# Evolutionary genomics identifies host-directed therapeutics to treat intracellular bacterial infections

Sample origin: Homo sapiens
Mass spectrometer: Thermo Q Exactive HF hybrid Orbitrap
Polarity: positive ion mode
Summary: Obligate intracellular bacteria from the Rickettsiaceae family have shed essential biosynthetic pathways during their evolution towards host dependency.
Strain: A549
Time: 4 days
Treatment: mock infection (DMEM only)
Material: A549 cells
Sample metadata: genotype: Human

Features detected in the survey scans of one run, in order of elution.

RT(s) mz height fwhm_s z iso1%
536 380.112 1.9e7 3 1 16
536 118.065 5.2e6 5 - -
537 203.150 1.6e8 5 1 9
538 290.134 3.5e6 3 1 11
539 173.021 3.5e6 5 1 4
540 133.061 3.4e6 3 1 4
541 348.070 1.8e7 4 1 10
541 118.065 4.7e6 4 - -
542 260.197 1.3e7 3 1 14
542 288.203 2.4e7 3 1 11
542 330.073 5.0e6 5 1 12
542 542.329 3.8e6 3 1 25
542 741.908 3.1e6 3 1 18
543 308.091 3.8e8 3 1 11
543 615.174 1.1e7 3 1 25
543 77.021 4.1e6 3 - -
543 77.023 3.4e6 3 - -
545 188.176 2.2e7 3 1 10
545 218.113 6.0e6 3 1 8
546 231.097 1.1e7 3 1 10
547 325.043 8.9e6 4 1 10
547 118.065 4.7e6 4 - -
548 132.077 1.1e7 13 - -
548 260.197 7.5e6 3 1 13
548 204.098 3.2e6 2 1 10
549 206.152 4.3e6 5 - -
550 367.139 3.5e8 2 1 11
550 550.205 2.4e7 2 1 16
550 353.123 2.0e7 2 1 11
550 206.055 1.5e7 2 - -
550 170.058 1.1e7 4 1 4
550 339.108 5.2e6 3 - -
550 91.783 3.6e6 2 - -
550 389.121 3.1e6 2 - -
550 125.000 6.9e6 3 - -
551 184.073 2.1e9 3 1 5
551 185.071 6.3e6 3 - -
551 86.096 4.4e6 2 - -
551 134.045 3.6e7 3 1 5
551 414.092 3.6e6 2 - -
